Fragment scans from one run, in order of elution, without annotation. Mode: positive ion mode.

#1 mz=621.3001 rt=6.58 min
| m/z | rel. int. |
|---|---|
| 86.1012 | 17 |
| 91.0575 | 14 |
| 121.1059 | 19 |
| 140.0673 | 15 |
| 143.0856 | 17 |
| 155.0071 | 14 |
| 166.9414 | 21 |
| 184.0705 | 97 |
| 244.0950 | 18 |
| 259.2396 | 15 |
| 262.9207 | 15 |
| 264.9998 | 16 |
| 271.9405 | 14 |
| 288.2474 | 14 |
| 289.9352 | 15 |
| 291.9314 | 26 |
| 331.9459 | 21 |
| 395.2571 | 16 |
| 402.0428 | 14 |
| 415.9981 | 14 |
| 437.2841 | 16 |
| 475.9846 | 22 |
| 477.9809 | 52 |
| 540.0070 | 100 |
| 541.0011 | 15 |
| 558.0197 | 37 |
| 619.2401 | 20 |

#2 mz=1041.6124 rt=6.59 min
| m/z | rel. int. |
|---|---|
| 104.1077 | 8 |
| 184.0720 | 6 |
| 496.3367 | 100 |
| 497.3397 | 27 |
| 518.3182 | 16 |
| 519.3232 | 5 |
| 546.3555 | 9 |

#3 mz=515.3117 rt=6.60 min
| m/z | rel. int. |
|---|---|
| 104.1078 | 34 |
| 146.9827 | 4 |
| 313.2707 | 6 |
| 459.2445 | 100 |
| 460.2477 | 8 |

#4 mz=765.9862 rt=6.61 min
| m/z | rel. int. |
|---|---|
| 104.1072 | 17 |
| 459.2473 | 10 |
| 518.3191 | 100 |
| 519.3234 | 23 |
| 520.3202 | 9 |

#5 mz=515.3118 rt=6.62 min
| m/z | rel. int. |
|---|---|
| 104.1077 | 35 |
| 146.9811 | 6 |
| 313.2707 | 6 |
| 459.2451 | 100 |
| 460.2491 | 6 |

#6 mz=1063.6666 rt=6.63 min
| m/z | rel. int. |
|---|---|
| 104.1077 | 33 |
| 184.0734 | 6 |
| 459.2510 | 7 |
| 496.3382 | 54 |
| 497.3400 | 11 |
| 518.3204 | 100 |
| 519.3194 | 30 |
| 520.3241 | 7 |
| 568.3336 | 28 |
| 569.3373 | 5 |
| 570.3368 | 5 |
| 1063.6658 | 6 |

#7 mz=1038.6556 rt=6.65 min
| m/z | rel. int. |
|---|---|
| 104.1083 | 19 |
| 496.3377 | 100 |
| 497.3435 | 18 |
| 518.3219 | 41 |
| 519.3289 | 12 |
| 522.3551 | 6 |
| 546.3557 | 8 |

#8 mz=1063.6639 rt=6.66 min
| m/z | rel. int. |
|---|---|
| 104.1067 | 34 |
| 105.1157 | 5 |
| 184.0708 | 9 |
| 199.1785 | 4 |
| 459.2499 | 8 |
| 478.3256 | 8 |
| 496.3354 | 47 |
| 497.3414 | 21 |
| 518.3193 | 100 |
| 519.3226 | 24 |
| 522.3539 | 11 |
| 544.3286 | 6 |
| 546.2749 | 5 |
| 567.3113 | 6 |
| 568.3335 | 18 |
| 569.3344 | 4 |
| 619.2848 | 5 |
| 1063.6682 | 8 |

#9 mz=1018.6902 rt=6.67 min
| m/z | rel. int. |
|---|---|
| 104.1082 | 14 |
| 105.1113 | 8 |
| 184.0721 | 38 |
| 185.0789 | 9 |
| 186.0825 | 4 |
| 211.0655 | 4 |
| 301.1014 | 4 |
| 459.2600 | 9 |
| 460.2434 | 7 |
| 496.3397 | 100 |
| 497.3443 | 16 |
| 518.3207 | 62 |
| 519.3249 | 28 |
| 521.3250 | 5 |
| 522.3444 | 26 |
| 523.3557 | 6 |
| 544.3387 | 7 |
| 792.5919 | 4 |
| 1015.6638 | 5 |
| 1018.6947 | 8 |

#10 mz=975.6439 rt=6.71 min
| m/z | rel. int. |
|---|---|
| 104.1088 | 11 |
| 116.0675 | 5 |
| 132.9840 | 6 |
| 184.0721 | 10 |
| 359.0263 | 7 |
| 401.0187 | 5 |
| 477.2524 | 6 |
| 496.3375 | 100 |
| 497.3426 | 30 |
| 498.3425 | 7 |
| 518.2886 | 5 |
| 518.3311 | 15 |
| 519.3163 | 5 |
| 524.3015 | 5 |
| 544.3410 | 11 |
| 590.2469 | 5 |
| 662.1958 | 6 |
| 695.1791 | 5 |

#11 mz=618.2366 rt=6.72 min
| m/z | rel. int. |
|---|---|
| 107.0835 | 22 |
| 142.0592 | 22 |
| 148.0048 | 53 |
| 177.1278 | 22 |
| 184.0759 | 100 |
| 192.0410 | 23 |
| 203.1821 | 36 |
| 212.9542 | 19 |
| 226.0199 | 20 |
| 285.1226 | 18 |
| 337.1594 | 23 |
| 337.2746 | 20 |
| 340.2401 | 20 |
| 364.1889 | 21 |
| 393.2228 | 24 |
| 393.9739 | 21 |
| 395.2589 | 24 |
| 395.9644 | 18 |
| 413.9743 | 46 |
| 476.0065 | 20 |
| 477.9900 | 20 |
| 484.2373 | 26 |
| 502.2672 | 33 |
| 520.2748 | 18 |
| 522.2652 | 27 |
| 540.0062 | 83 |
| 558.0182 | 49 |

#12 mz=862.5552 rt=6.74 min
| m/z | rel. int. |
|---|---|
| 104.1075 | 25 |
| 184.0719 | 12 |
| 459.2518 | 5 |
| 485.2223 | 5 |
| 485.2599 | 23 |
| 486.2606 | 7 |
| 544.3340 | 100 |
| 545.3399 | 27 |
| 546.3355 | 12 |

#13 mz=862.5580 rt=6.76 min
| m/z | rel. int. |
|---|---|
| 104.1077 | 20 |
| 105.1154 | 5 |
| 184.0696 | 8 |
| 371.0146 | 4 |
| 485.2581 | 25 |
| 486.2710 | 7 |
| 522.3504 | 4 |
| 544.2436 | 4 |
| 544.3339 | 100 |
| 545.3400 | 18 |

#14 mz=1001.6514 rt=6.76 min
| m/z | rel. int. |
|---|---|
| 104.1093 | 21 |
| 105.1059 | 4 |
| 184.0669 | 9 |
| 255.1596 | 5 |
| 331.1716 | 5 |
| 482.3620 | 12 |
| 502.3310 | 4 |
| 504.3481 | 10 |
| 518.3443 | 7 |
| 519.3255 | 5 |
| 522.3511 | 100 |
| 523.3528 | 20 |
| 524.3583 | 5 |
| 544.3359 | 36 |
| 545.3306 | 7 |
| 560.2976 | 5 |
| 568.2643 | 4 |

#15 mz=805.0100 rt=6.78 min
| m/z | rel. int. |
|---|---|
| 104.1070 | 9 |
| 184.0697 | 21 |
| 197.1159 | 6 |
| 331.0958 | 5 |
| 420.1688 | 5 |
| 485.2573 | 14 |
| 518.3412 | 5 |
| 522.3543 | 7 |
| 540.2393 | 5 |
| 542.3054 | 4 |
| 544.3335 | 100 |
| 545.3349 | 20 |
| 547.3470 | 5 |
| 651.4005 | 5 |

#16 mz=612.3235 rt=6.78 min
| m/z | rel. int. |
|---|---|
| 104.1078 | 5 |
| 184.0734 | 100 |
| 185.0762 | 5 |
| 338.2635 | 4 |
| 462.2588 | 11 |
| 485.2604 | 16 |
| 486.2632 | 6 |
| 544.3438 | 9 |

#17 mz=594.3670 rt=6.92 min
| m/z | rel. int. |
|---|---|
| 86.0996 | 4 |
| 87.0474 | 4 |
| 115.0367 | 8 |
| 124.9993 | 6 |
| 126.0252 | 5 |
| 132.9891 | 5 |
| 149.1322 | 4 |
| 184.0719 | 100 |
| 185.0763 | 12 |
| 189.0713 | 7 |
| 199.1493 | 8 |
| 200.1463 | 5 |
| 217.1549 | 5 |
| 227.1383 | 5 |
| 237.1557 | 5 |
| 241.1935 | 5 |
| 319.2418 | 16 |
| 354.1444 | 5 |
| 411.3781 | 6 |
| 453.3158 | 8 |
| 462.2706 | 20 |
| 463.2715 | 8 |
| 464.2816 | 5 |
| 480.2812 | 5 |
| 487.2660 | 6 |
| 505.2336 | 5 |
| 508.2502 | 7 |
| 594.3749 | 8 |

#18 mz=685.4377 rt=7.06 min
| m/z | rel. int. |
|---|---|
| 184.0733 | 10 |
| 197.0789 | 4 |
| 325.2138 | 11 |
| 343.2232 | 7 |
| 349.2125 | 15 |
| 365.1286 | 16 |
| 365.2021 | 100 |
| 366.2076 | 15 |
| 367.2239 | 40 |
| 368.2167 | 7 |

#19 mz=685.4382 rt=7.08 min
| m/z | rel. int. |
|---|---|
| 140.0662 | 5 |
| 184.0726 | 18 |
| 343.2242 | 5 |
| 365.1356 | 18 |
| 365.2053 | 100 |
| 366.1394 | 4 |
| 366.2046 | 21 |
| 367.2254 | 21 |

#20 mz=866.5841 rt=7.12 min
| m/z | rel. int. |
|---|---|
| 134.9858 | 5 |
| 135.0052 | 6 |
| 146.9808 | 13 |
| 184.0728 | 19 |
| 341.2946 | 5 |
| 487.2736 | 45 |
| 488.2767 | 13 |
| 489.3003 | 5 |
| 546.2939 | 10 |
| 546.3489 | 100 |
| 547.3534 | 35 |
| 548.3640 | 5 |

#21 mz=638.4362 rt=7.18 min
| m/z | rel. int. |
|---|---|
| 148.0056 | 6 |
| 184.0716 | 100 |
| 185.0751 | 15 |
| 209.0910 | 4 |
| 283.0338 | 5 |
| 478.2530 | 4 |
| 521.2573 | 5 |
| 526.2776 | 5 |
| 542.2642 | 11 |

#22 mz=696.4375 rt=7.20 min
| m/z | rel. int. |
|---|---|
| 93.0707 | 5 |
| 104.1045 | 11 |
| 107.0878 | 5 |
| 123.0418 | 5 |
| 129.1047 | 5 |
| 144.1098 | 5 |
| 146.9810 | 5 |
| 184.0719 | 100 |
| 185.0732 | 6 |
| 187.0775 | 6 |
| 225.0197 | 6 |
| 249.0627 | 5 |
| 269.0341 | 6 |
| 275.1598 | 5 |
| 337.2702 | 12 |
| 339.2919 | 6 |
| 349.1687 | 5 |
| 349.2028 | 5 |
| 408.9149 | 6 |
| 511.3546 | 5 |
| 524.3775 | 6 |
| 595.4561 | 6 |

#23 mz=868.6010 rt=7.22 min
| m/z | rel. int. |
|---|---|
| 104.1080 | 17 |
| 184.0690 | 9 |
| 487.2775 | 29 |
| 488.2827 | 4 |
| 524.3726 | 4 |
| 546.3497 | 100 |
| 547.3536 | 36 |
| 548.3562 | 10 |

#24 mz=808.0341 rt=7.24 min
| m/z | rel. int. |
|---|---|
| 104.1062 | 13 |
| 184.0724 | 43 |
| 487.2781 | 7 |
| 546.3510 | 100 |
| 547.3582 | 27 |
| 804.5477 | 6 |
| 805.5559 | 4 |

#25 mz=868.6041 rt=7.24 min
| m/z | rel. int. |
|---|---|
| 104.1065 | 35 |
| 184.0707 | 12 |
| 487.2790 | 33 |
| 488.2888 | 5 |
| 524.3613 | 4 |
| 546.3524 | 100 |
| 547.3497 | 28 |
| 548.3628 | 9 |

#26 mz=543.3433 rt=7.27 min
| m/z | rel. int. |
|---|---|
| 104.1081 | 39 |
| 146.9816 | 7 |
| 341.3038 | 4 |
| 487.2773 | 100 |
| 488.2815 | 10 |

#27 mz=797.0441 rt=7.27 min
| m/z | rel. int. |
|---|---|
| 104.1066 | 28 |
| 105.1123 | 6 |
| 161.1152 | 4 |
| 184.0749 | 13 |
| 487.2784 | 13 |
| 524.3690 | 77 |
| 525.3681 | 21 |
| 538.3968 | 4 |
| 546.3488 | 100 |
| 547.3569 | 23 |
| 548.3592 | 6 |
| 549.3584 | 6 |
| 653.5579 | 4 |

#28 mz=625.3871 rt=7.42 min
| m/z | rel. int. |
|---|---|
| 184.0731 | 100 |
| 185.0769 | 7 |
| 539.9993 | 8 |
| 622.0294 | 32 |
| 623.0248 | 18 |

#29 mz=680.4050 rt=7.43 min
| m/z | rel. int. |
|---|---|
| 86.0963 | 11 |
| 96.0894 | 6 |
| 113.0659 | 5 |
| 135.0041 | 10 |
| 157.0479 | 6 |
| 163.0777 | 6 |
| 184.0737 | 100 |
| 185.0799 | 24 |
| 209.0740 | 8 |
| 282.2790 | 6 |
| 288.9895 | 6 |
| 314.9990 | 6 |
| 320.0837 | 6 |
| 321.1550 | 6 |
| 453.7660 | 6 |
| 465.2304 | 16 |
| 476.9010 | 6 |
| 546.3560 | 9 |
| 566.0127 | 7 |
| 581.2638 | 8 |
| 624.3387 | 6 |

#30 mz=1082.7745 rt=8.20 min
| m/z | rel. int. |
|---|---|
| 184.0715 | 9 |
| 373.2210 | 5 |
| 571.4575 | 4 |
| 695.4532 | 8 |
| 696.4863 | 6 |
| 725.5460 | 4 |
| 728.5495 | 6 |
| 754.5329 | 100 |
| 755.5455 | 36 |
| 756.5458 | 12 |
| 757.5304 | 5 |
| 775.5733 | 4 |
| 780.5663 | 5 |

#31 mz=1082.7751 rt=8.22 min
| m/z | rel. int. |
|---|---|
| 695.4528 | 8 |
| 752.5281 | 6 |
| 754.5352 | 100 |
| 755.5372 | 33 |
| 756.5382 | 13 |

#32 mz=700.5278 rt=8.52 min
| m/z | rel. int. |
|---|---|
| 93.0732 | 5 |
| 99.0437 | 4 |
| 123.0801 | 4 |
| 133.0869 | 7 |
| 145.1232 | 5 |
| 184.0724 | 100 |
| 191.1346 | 4 |
| 215.1394 | 5 |
| 286.8233 | 4 |
| 311.2609 | 12 |
| 312.2693 | 6 |
| 337.2724 | 12 |
| 338.2803 | 4 |
| 341.3033 | 5 |
| 479.3439 | 4 |
| 559.5175 | 6 |

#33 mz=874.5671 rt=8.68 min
| m/z | rel. int. |
|---|---|
| 86.0979 | 7 |
| 87.0481 | 7 |
| 133.0877 | 16 |
| 140.9955 | 7 |
| 141.0990 | 6 |
| 146.9853 | 6 |
| 177.1124 | 14 |
| 179.0847 | 6 |
| 184.0715 | 100 |
| 185.0751 | 16 |
| 191.1340 | 6 |
| 233.0823 | 5 |
| 236.1660 | 7 |
| 567.9266 | 6 |
| 599.4993 | 7 |
| 872.3562 | 6 |

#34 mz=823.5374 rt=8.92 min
| m/z | rel. int. |
|---|---|
| 89.0610 | 7 |
| 101.0623 | 7 |
| 103.0757 | 11 |
| 120.9611 | 5 |
| 131.0877 | 5 |
| 147.0985 | 12 |
| 149.0455 | 6 |
| 151.0971 | 5 |
| 162.1190 | 5 |
| 177.0865 | 8 |
| 177.1132 | 10 |
| 184.0721 | 100 |
| 185.0705 | 6 |
| 186.1234 | 5 |
| 191.1250 | 16 |
| 203.1599 | 6 |
| 253.1718 | 6 |
| 263.1541 | 7 |
| 271.1475 | 7 |
| 314.0152 | 6 |
| 373.2127 | 7 |
| 456.3278 | 5 |
| 643.4436 | 7 |
| 695.4180 | 6 |
| 695.4649 | 8 |
| 755.5403 | 8 |
| 763.4282 | 6 |
| 767.4621 | 6 |

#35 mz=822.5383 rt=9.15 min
| m/z | rel. int. |
|---|---|
| 104.0955 | 6 |
| 133.0855 | 25 |
| 135.0041 | 7 |
| 146.9794 | 9 |
| 147.1016 | 12 |
| 155.1096 | 7 |
| 159.1419 | 10 |
| 161.1113 | 10 |
| 177.1087 | 8 |
| 179.1175 | 6 |
| 184.0744 | 100 |
| 185.0730 | 18 |
| 186.1291 | 7 |
| 191.1299 | 11 |
| 199.0857 | 12 |
| 206.0919 | 6 |
| 224.1489 | 7 |
| 227.1276 | 9 |
| 245.1565 | 7 |
| 291.2063 | 7 |
| 401.2018 | 6 |
| 597.4847 | 6 |
| 621.4908 | 7 |
| 638.4944 | 6 |
| 695.4496 | 15 |
| 753.5845 | 11 |
| 754.5496 | 19 |
| 820.5071 | 8 |

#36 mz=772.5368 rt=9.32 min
| m/z | rel. int. |
|---|---|
| 103.0788 | 6 |
| 133.0848 | 5 |
| 145.9983 | 5 |
| 146.9835 | 5 |
| 147.1019 | 8 |
| 159.1409 | 6 |
| 177.1128 | 6 |
| 184.0721 | 100 |
| 185.0746 | 22 |
| 186.0764 | 5 |
| 191.1305 | 9 |
| 203.1779 | 6 |
| 293.1984 | 4 |
| 294.3070 | 5 |
| 330.2762 | 4 |
| 341.3044 | 13 |
| 342.3026 | 12 |
| 385.2707 | 18 |
| 395.3294 | 5 |
| 399.2081 | 4 |
| 627.5306 | 14 |
| 628.4532 | 5 |
| 628.5452 | 22 |
| 629.5445 | 7 |
| 630.5601 | 4 |
| 731.4869 | 4 |
| 770.4973 | 8 |

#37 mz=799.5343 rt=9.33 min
| m/z | rel. int. |
|---|---|
| 87.0461 | 5 |
| 89.0643 | 9 |
| 90.0654 | 5 |
| 103.0777 | 9 |
| 129.0903 | 6 |
| 133.0627 | 5 |
| 133.0893 | 17 |
| 143.1029 | 5 |
| 145.1219 | 6 |
| 147.1019 | 10 |
| 159.1382 | 10 |
| 164.0052 | 8 |
| 171.1152 | 6 |
| 177.1123 | 9 |
| 180.0972 | 6 |
| 184.0737 | 100 |
| 191.1255 | 12 |
| 199.0962 | 9 |
| 203.1540 | 5 |
| 205.1376 | 7 |
| 221.1438 | 8 |
| 263.1874 | 6 |
| 347.1859 | 6 |
| 375.2487 | 6 |
| 431.1338 | 5 |
| 530.5301 | 5 |
| 533.3469 | 7 |
| 755.5100 | 8 |

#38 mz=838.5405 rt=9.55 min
| m/z | rel. int. |
|---|---|
| 116.1173 | 4 |
| 129.0901 | 6 |
| 134.0928 | 4 |
| 146.9801 | 9 |
| 147.1023 | 11 |
| 161.1175 | 7 |
| 176.1182 | 6 |
| 177.1111 | 16 |
| 184.0728 | 100 |
| 191.1240 | 7 |
| 203.1651 | 6 |
| 207.1544 | 5 |
| 213.1041 | 5 |
| 226.9480 | 4 |
| 263.1853 | 4 |
| 519.3950 | 4 |
| 651.5291 | 5 |
| 653.4810 | 5 |
| 657.4554 | 4 |
| 657.5081 | 5 |
| 777.4810 | 4 |
| 779.4984 | 5 |
| 780.5607 | 7 |
| 781.5450 | 6 |
| 836.5836 | 5 |

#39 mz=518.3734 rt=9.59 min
| m/z | rel. int. |
|---|---|
| 97.0633 | 6 |
| 99.0433 | 6 |
| 115.0770 | 6 |
| 123.0464 | 5 |
| 135.0049 | 7 |
| 184.8906 | 7 |
| 189.1155 | 7 |
| 215.0868 | 7 |
| 244.9759 | 8 |
| 255.1290 | 5 |
| 291.2271 | 6 |
| 305.1262 | 18 |
| 306.1542 | 6 |
| 315.0108 | 9 |
| 361.1874 | 100 |
| 362.1602 | 7 |
| 362.1920 | 34 |
| 363.1897 | 9 |
| 383.1949 | 5 |
| 417.2548 | 37 |
| 418.2535 | 9 |

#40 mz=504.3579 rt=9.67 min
| m/z | rel. int. |
|---|---|
| 123.0440 | 9 |
| 147.1105 | 6 |
| 149.0238 | 7 |
| 149.1267 | 5 |
| 175.1437 | 6 |
| 203.1022 | 5 |
| 233.1102 | 5 |
| 235.0536 | 55 |
| 235.1685 | 5 |
| 249.1452 | 5 |
| 252.8712 | 9 |
| 263.0384 | 5 |
| 291.1143 | 80 |
| 292.1164 | 18 |
| 311.1456 | 5 |
| 319.1188 | 8 |
| 320.1109 | 5 |
| 324.1709 | 6 |
| 347.1747 | 100 |
| 348.1826 | 16 |
| 375.1696 | 7 |
| 403.2346 | 15 |
| 404.2371 | 7 |
| 459.3138 | 5 |

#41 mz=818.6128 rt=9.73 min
| m/z | rel. int. |
|---|---|
| 86.0986 | 7 |
| 103.0773 | 8 |
| 133.0869 | 8 |
| 147.1008 | 10 |
| 159.1367 | 4 |
| 164.0010 | 5 |
| 175.1299 | 5 |
| 177.1131 | 11 |
| 184.0715 | 100 |
| 185.0724 | 11 |
| 191.1281 | 8 |
| 205.1422 | 13 |
| 323.2031 | 5 |
| 359.2006 | 4 |
| 360.3145 | 6 |
| 481.2754 | 36 |
| 482.2741 | 4 |
| 570.5203 | 4 |
| 694.4951 | 6 |
| 695.4329 | 4 |
| 753.5792 | 8 |
| 815.5571 | 5 |
| 816.5563 | 6 |

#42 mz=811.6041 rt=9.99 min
| m/z | rel. int. |
|---|---|
| 146.9772 | 6 |
| 184.0737 | 100 |
| 185.0813 | 11 |
| 755.5063 | 4 |

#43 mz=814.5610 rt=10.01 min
| m/z | rel. int. |
|---|---|
| 86.0974 | 6 |
| 103.0732 | 5 |
| 117.0943 | 7 |
| 133.0867 | 6 |
| 145.1207 | 6 |
| 146.9807 | 5 |
| 147.1014 | 11 |
| 159.1349 | 5 |
| 177.1125 | 13 |
| 184.0730 | 100 |
| 185.0744 | 6 |
| 191.1272 | 9 |
| 205.1431 | 6 |
| 247.1306 | 5 |
| 329.1901 | 5 |
| 339.1714 | 5 |
| 631.5068 | 4 |
| 676.6319 | 4 |
| 755.4987 | 12 |
| 812.5209 | 20 |
| 814.5536 | 13 |

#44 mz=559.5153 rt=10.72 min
| m/z | rel. int. |
|---|---|
| 80.9492 | 6 |
| 101.0727 | 6 |
| 125.1336 | 6 |
| 132.9799 | 5 |
| 135.0049 | 9 |
| 137.0585 | 5 |
| 148.9358 | 6 |
| 174.0170 | 5 |
| 175.0357 | 6 |
| 207.0990 | 6 |
| 216.9214 | 11 |
| 218.0821 | 7 |
| 226.9487 | 12 |
| 257.0836 | 6 |
| 287.0806 | 5 |
| 298.0884 | 7 |
| 375.1291 | 5 |
| 463.2769 | 6 |
| 557.4112 | 7 |
| 559.5093 | 100 |

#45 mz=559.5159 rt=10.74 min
| m/z | rel. int. |
|---|---|
| 99.0430 | 26 |
| 111.0825 | 34 |
| 121.0640 | 45 |
| 135.0003 | 39 |
| 149.0164 | 23 |
| 158.9637 | 51 |
| 162.9937 | 24 |
| 167.1466 | 23 |
| 179.0987 | 37 |
| 195.0936 | 41 |
| 197.0811 | 23 |
| 223.1648 | 28 |
| 226.9496 | 100 |
| 289.0047 | 31 |
| 295.1038 | 22 |
| 319.2218 | 22 |
| 321.1111 | 31 |
| 335.1183 | 25 |
| 347.3037 | 22 |
| 357.0142 | 42 |
| 367.1530 | 23 |
| 421.1831 | 22 |
| 557.4048 | 31 |
| 557.4460 | 42 |

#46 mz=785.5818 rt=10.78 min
| m/z | rel. int. |
|---|---|
| 103.0459 | 4 |
| 124.9995 | 5 |
| 133.0867 | 5 |
| 139.0734 | 6 |
| 146.9796 | 12 |
| 174.9959 | 6 |
| 184.0717 | 100 |
| 186.1239 | 5 |
| 196.0679 | 6 |
| 197.1170 | 5 |
| 226.9520 | 12 |
| 232.9070 | 7 |
| 294.9386 | 5 |
| 306.1865 | 5 |
| 309.0239 | 4 |
| 364.2261 | 5 |
| 387.0162 | 5 |
| 433.2312 | 7 |
| 439.1869 | 5 |
| 449.0583 | 6 |
| 457.1463 | 5 |
| 457.3235 | 8 |
| 468.9866 | 6 |
| 479.2616 | 4 |
| 647.0424 | 4 |
| 667.4921 | 5 |
| 783.4403 | 5 |
| 783.7101 | 4 |

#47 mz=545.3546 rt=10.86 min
| m/z | rel. int. |
|---|---|
| 107.0835 | 4 |
| 121.1041 | 7 |
| 135.0031 | 9 |
| 137.0837 | 5 |
| 147.1194 | 6 |
| 160.1318 | 5 |
| 175.0328 | 6 |
| 177.0120 | 100 |
| 178.0152 | 5 |
| 179.1003 | 5 |
| 201.0464 | 5 |
| 203.1057 | 5 |
| 209.0750 | 4 |
| 211.1361 | 4 |
| 237.1081 | 5 |
| 297.1689 | 4 |
| 307.1487 | 4 |
| 337.1237 | 6 |
| 339.1907 | 7 |
| 343.2198 | 6 |
| 370.3542 | 5 |
| 457.4354 | 4 |
| 480.2005 | 5 |
| 543.4472 | 5 |
| 545.3599 | 22 |

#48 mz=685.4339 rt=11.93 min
| m/z | rel. int. |
|---|---|
| 90.9769 | 3 |
| 105.0707 | 3 |
| 121.0519 | 3 |
| 123.0476 | 3 |
| 135.0052 | 5 |
| 137.0510 | 4 |
| 153.0516 | 3 |
| 165.0534 | 4 |
| 176.0347 | 3 |
| 182.1229 | 3 |
| 191.0276 | 3 |
| 193.0793 | 4 |
| 211.0956 | 4 |
| 223.0942 | 5 |
| 267.1078 | 3 |
| 271.1157 | 4 |
| 301.1403 | 3 |
| 328.1810 | 3 |
| 335.1846 | 3 |
| 338.1797 | 3 |
| 354.1842 | 3 |
| 423.1989 | 3 |
| 467.1957 | 4 |
| 683.3437 | 3 |
| 685.4293 | 100 |

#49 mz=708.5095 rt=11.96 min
| m/z | rel. int. |
|---|---|
| 157.1202 | 4 |
| 184.0721 | 4 |
| 226.9486 | 12 |
| 235.0872 | 5 |
| 440.2115 | 5 |
| 495.2646 | 42 |
| 496.2712 | 18 |
| 551.3311 | 99 |
| 552.3337 | 22 |
| 607.3896 | 100 |
| 608.3221 | 7 |
| 608.3998 | 32 |
| 609.3955 | 10 |
| 663.4543 | 60 |
| 664.4556 | 17 |

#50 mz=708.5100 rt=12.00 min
| m/z | rel. int. |
|---|---|
| 495.2646 | 54 |
| 496.2667 | 22 |
| 497.2747 | 4 |
| 551.3278 | 98 |
| 552.3295 | 33 |
| 553.3289 | 6 |
| 607.3927 | 100 |
| 608.3948 | 47 |
| 609.3986 | 11 |
| 663.4551 | 76 |
| 664.4547 | 34 |
| 665.4556 | 9 |

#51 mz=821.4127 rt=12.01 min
| m/z | rel. int. |
|---|---|
| 110.1046 | 7 |
| 153.1367 | 6 |
| 160.1340 | 7 |
| 184.0683 | 11 |
| 226.9524 | 7 |
| 243.1160 | 6 |
| 367.0647 | 6 |
| 412.2120 | 7 |
| 445.2290 | 7 |
| 561.2747 | 5 |
| 614.3280 | 6 |
| 685.4382 | 100 |
| 686.4401 | 35 |
| 687.4478 | 14 |
| 688.4509 | 6 |
| 819.4727 | 5 |

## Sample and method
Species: Mus musculus
Mass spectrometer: maXis 4G
This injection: treatment: glycocholic acid gavage; material: blood; extract: methanol-water (7:3)
Study: Bile acids gavage experiment
Tags: bile acids, mice
